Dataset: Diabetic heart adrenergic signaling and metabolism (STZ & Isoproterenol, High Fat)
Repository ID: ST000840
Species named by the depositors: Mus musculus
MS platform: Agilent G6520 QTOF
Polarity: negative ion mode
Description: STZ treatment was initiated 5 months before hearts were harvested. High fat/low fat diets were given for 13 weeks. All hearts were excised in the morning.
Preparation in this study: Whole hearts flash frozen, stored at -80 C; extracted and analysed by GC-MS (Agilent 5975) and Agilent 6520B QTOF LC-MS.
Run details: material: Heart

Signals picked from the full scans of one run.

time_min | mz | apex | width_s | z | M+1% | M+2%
33.12 | 263.007 | 9.8e2 | 22 | - | - | -
33.12 | 330.973 | 7.3e2 | 7 | - | - | -
33.12 | 711.947 | 7.1e2 | 12 | - | - | -
33.12 | 156.952 | 6.2e2 | 11 | - | - | -
33.13 | 465.133 | 9.4e2 | 20 | - | - | -
33.13 | 330.921 | 9.3e2 | 36 | - | - | -
33.13 | 230.988 | 7.3e2 | 52 | - | - | -
33.13 | 302.929 | 6.9e2 | 33 | - | - | -
33.13 | 291.093 | 6.3e2 | 8 | - | - | -
33.13 | 274.883 | 5.8e2 | 84 | - | - | -
33.15 | 392.292 | 1.0e3 | 44 | - | - | -
33.17 | 311.168 | 6.1e2 | 50 | - | - | -
33.18 | 233.044 | 1.2e3 | 11 | - | - | -
33.18 | 174.057 | 8.5e2 | 10 | - | - | -
33.20 | 177.040 | 7.9e2 | 10 | - | - | -
33.20 | 120.041 | 7.6e2 | 7 | - | - | -
33.20 | 234.999 | 5.8e2 | 10 | - | - | -
33.22 | 691.980 | 6.8e2 | 37 | - | - | -
33.23 | 275.107 | 1.1e3 | 71 | - | - | -
33.25 | 312.911 | 1.1e3 | 13 | - | - | -
33.25 | 443.133 | 1.1e3 | 38 | - | - | -
33.25 | 430.980 | 6.0e2 | 17 | - | - | -
33.27 | 227.203 | 6.8e2 | 55 | - | - | -
33.27 | 180.991 | 6.7e2 | 17 | - | - | -
33.28 | 195.908 | 1.2e3 | 34 | - | - | -
33.30 | 599.234 | 1.1e3 | 44 | - | - | -
33.30 | 249.034 | 9.5e2 | 9 | - | - | -
33.30 | 141.016 | 8.2e2 | 8 | - | - | -
33.30 | 202.055 | 6.0e2 | 27 | - | - | -
33.31 | 332.274 | 8.3e2 | 7 | - | - | -
33.31 | 389.310 | 5.7e2 | 16 | - | - | -
33.36 | 263.012 | 7.7e2 | 6 | - | - | -
33.36 | 265.027 | 6.1e2 | 12 | - | - | -
33.38 | 280.985 | 7.3e2 | 21 | - | - | -
33.40 | 98.953 | 5.8e2 | 49 | - | - | -
33.43 | 380.905 | 6.6e2 | 37 | - | - | -
33.45 | 259.922 | 1.1e3 | 51 | - | - | -
33.45 | 263.006 | 1.0e3 | 8 | - | - | -
33.45 | 230.988 | 6.4e2 | 5 | - | - | -
33.46 | 196.905 | 1.1e3 | 108 | - | - | -
33.48 | 120.038 | 7.9e2 | 67 | - | - | -
33.48 | 325.187 | 7.3e2 | 8 | - | - | -
33.48 | 318.881 | 7.1e2 | 30 | - | - | -
33.50 | 234.925 | 8.7e2 | 12 | - | - | -
33.50 | 195.811 | 7.6e2 | 72 | - | - | -
33.50 | 249.035 | 5.6e2 | 5 | - | - | -
33.51 | 465.125 | 9.5e2 | 10 | - | - | -
33.51 | 274.052 | 5.9e2 | 41 | - | - | -
33.51 | 156.950 | 5.7e2 | 14 | - | - | -
33.53 | 318.150 | 7.3e2 | 13 | - | - | -
33.53 | 828.648 | 6.8e2 | 50 | - | - | -
33.53 | 92.929 | 6.7e2 | 54 | - | - | -
33.53 | 329.096 | 5.8e2 | 24 | - | - | -
33.55 | 291.093 | 7.0e2 | 9 | - | - | -
33.55 | 192.911 | 6.6e2 | 35 | - | - | -
33.56 | 325.029 | 1.0e3 | 60 | - | - | -
33.56 | 442.137 | 8.9e2 | 72 | - | - | -
33.56 | 174.955 | 5.8e2 | 9 | - | - | -
33.58 | 259.923 | 1.0e3 | 23 | - | - | -
33.60 | 599.238 | 7.4e2 | 9 | - | - | -
33.60 | 407.161 | 6.3e2 | 21 | - | - | -
33.60 | 155.945 | 5.6e2 | 10 | - | - | -
33.61 | 210.931 | 8.7e2 | 32 | - | - | -
33.61 | 171.139 | 7.0e2 | 51 | - | - | -
33.61 | 249.039 | 6.5e2 | 9 | - | - | -
33.61 | 116.073 | 5.9e2 | 35 | - | - | -
33.63 | 367.244 | 8.2e2 | 18 | - | - | -
33.63 | 256.236 | 7.0e2 | 27 | - | - | -
33.65 | 318.883 | 5.7e2 | 16 | - | - | -
33.66 | 234.921 | 6.6e2 | 8 | - | - | -
33.68 | 257.927 | 1.1e3 | 21 | - | - | -
33.68 | 291.090 | 9.5e2 | 12 | - | - | -
33.70 | 210.933 | 8.0e2 | 19 | - | - | -
33.70 | 430.973 | 6.6e2 | 29 | - | - | -
33.70 | 235.001 | 6.4e2 | 20 | - | - | -
33.73 | 635.210 | 8.3e2 | 69 | - | - | -
33.73 | 280.986 | 8.0e2 | 24 | - | - | -
33.73 | 199.806 | 6.0e2 | 21 | - | - | -
33.76 | 330.973 | 6.2e2 | 9 | - | - | -
33.76 | 157.120 | 6.1e2 | 11 | - | - | -
33.78 | 406.162 | 1.0e3 | 13 | - | - | -
33.78 | 314.908 | 7.4e2 | 30 | - | - | -
33.78 | 230.988 | 6.3e2 | 15 | - | - | -
33.80 | 389.309 | 6.6e2 | 25 | - | - | -
33.81 | 636.210 | 5.8e2 | 28 | - | - | -
33.85 | 442.136 | 9.2e2 | 15 | - | - | -
33.85 | 162.838 | 6.4e2 | 9 | - | - | -
33.85 | 188.941 | 6.2e2 | 16 | - | - | -
33.85 | 180.990 | 5.7e2 | 30 | - | - | -
33.88 | 345.098 | 7.6e2 | 10 | - | - | -
33.91 | 234.922 | 7.8e2 | 16 | - | - | -
33.91 | 214.916 | 6.0e2 | 9 | - | - | -
33.93 | 263.008 | 9.1e2 | 27 | - | - | -
33.96 | 422.225 | 9.4e2 | 9 | - | - | -
33.96 | 291.096 | 8.1e2 | 19 | - | - | -
33.96 | 233.922 | 6.4e2 | 14 | - | - | -
33.98 | 111.001 | 7.5e2 | 67 | - | - | -
33.99 | 312.908 | 1.3e3 | 72 | 1 | 26 | -
34.01 | 293.180 | 6.8e2 | 30 | - | - | -
34.01 | 249.036 | 6.7e2 | 24 | - | - | -
34.03 | 257.923 | 1.0e3 | 13 | - | - | -
34.03 | 392.292 | 8.6e2 | 70 | - | - | -
34.03 | 134.971 | 5.9e2 | 8 | - | - | -
34.04 | 209.071 | 7.3e2 | 13 | - | - | -
34.06 | 693.974 | 6.1e2 | 80 | - | - | -
34.08 | 314.903 | 7.0e2 | 9 | - | - | -
34.08 | 311.173 | 6.8e2 | 14 | - | - | -
34.08 | 376.843 | 6.4e2 | 8 | - | - | -
34.09 | 155.949 | 5.7e2 | 51 | - | - | -
34.13 | 635.213 | 8.6e2 | 43 | - | - | -
34.13 | 202.055 | 5.9e2 | 65 | - | - | -
34.14 | 210.930 | 8.8e2 | 12 | - | - | -
34.16 | 257.927 | 1.1e3 | 18 | - | - | -
34.16 | 234.925 | 8.3e2 | 15 | - | - | -
34.16 | 195.813 | 7.6e2 | 19 | - | - | -
34.16 | 160.842 | 6.5e2 | 25 | - | - | -
34.16 | 311.167 | 6.0e2 | 14 | - | - | -
34.19 | 195.810 | 6.3e2 | 19 | - | - | -
34.21 | 193.052 | 8.5e2 | 8 | - | - | -
34.21 | 325.185 | 6.3e2 | 27 | - | - | -
34.21 | 177.900 | 5.9e2 | 16 | - | - | -
34.23 | 280.983 | 6.6e2 | 36 | - | - | -
34.24 | 480.972 | 6.3e2 | 26 | - | - | -
34.26 | 918.617 | 6.3e2 | 14 | - | - | -
34.28 | 423.227 | 6.1e2 | 38 | - | - | -
34.28 | 230.919 | 6.1e2 | 21 | - | - | -
34.28 | 230.988 | 5.9e2 | 16 | - | - | -
34.31 | 312.911 | 1.1e3 | 28 | - | - | -
34.31 | 291.096 | 7.6e2 | 9 | - | - | -
34.33 | 345.092 | 6.8e2 | 8 | - | - | -
34.34 | 286.911 | 1.2e3 | 15 | - | - | -
34.34 | 288.911 | 7.4e2 | 47 | - | - | -
34.36 | 275.108 | 1.1e3 | 46 | - | - | -
34.36 | 249.036 | 7.2e2 | 17 | - | - | -
34.38 | 174.956 | 6.9e2 | 35 | - | - | -
34.38 | 188.939 | 6.6e2 | 25 | - | - | -
34.39 | 176.900 | 1.1e3 | 8 | - | - | -
34.39 | 1017.963 | 8.5e2 | 147 | - | - | -
34.39 | 465.123 | 8.1e2 | 8 | - | - | -
34.41 | 389.311 | 5.8e2 | 21 | - | - | -
34.43 | 329.288 | 6.4e2 | 96 | - | - | -
34.44 | 230.986 | 5.9e2 | 5 | - | - | -
34.46 | 162.840 | 7.2e2 | 22 | - | - | -
34.46 | 134.972 | 5.7e2 | 14 | - | - | -
34.48 | 174.060 | 7.8e2 | 27 | - | - | -
34.48 | 693.978 | 5.9e2 | 9 | - | - | -
34.49 | 265.149 | 9.4e2 | 21 | - | - | -
34.49 | 603.959 | 8.3e2 | 38 | - | - | -
34.49 | 130.994 | 8.3e2 | 16 | - | - | -
34.51 | 291.093 | 7.5e2 | 15 | - | - | -
34.53 | 249.039 | 7.3e2 | 7 | - | - | -
34.54 | 1112.987 | 1.2e3 | 54 | - | - | -
34.54 | 98.953 | 6.9e2 | 22 | - | - | -
34.56 | 230.984 | 7.7e2 | 5 | - | - | -
34.57 | 314.905 | 7.0e2 | 17 | - | - | -
34.59 | 465.129 | 9.1e2 | 13 | - | - | -
34.59 | 330.973 | 6.8e2 | 15 | - | - | -
34.61 | 284.269 | 6.6e2 | 16 | - | - | -
34.64 | 138.942 | 5.8e2 | 44 | - | - | -
34.66 | 249.041 | 7.4e2 | 9 | - | - | -
34.66 | 430.978 | 6.5e2 | 43 | - | - | -
34.69 | 195.812 | 8.4e2 | 23 | - | - | -
34.69 | 196.908 | 7.3e2 | 10 | - | - | -
34.69 | 330.981 | 6.8e2 | 6 | - | - | -
34.72 | 257.927 | 1.2e3 | 19 | - | - | -
34.72 | 274.054 | 5.7e2 | 22 | - | - | -
34.74 | 291.097 | 6.0e2 | 12 | - | - | -
34.74 | 130.991 | 5.6e2 | 17 | - | - | -
34.77 | 249.034 | 7.1e2 | 5 | - | - | -
34.79 | 693.970 | 6.4e2 | 19 | - | - | -
34.81 | 302.927 | 6.5e2 | 14 | - | - | -
34.84 | 1010.006 | 8.0e2 | 19 | - | - | -
34.84 | 188.940 | 7.0e2 | 21 | - | - | -
34.91 | 193.057 | 6.7e2 | 9 | - | - | -
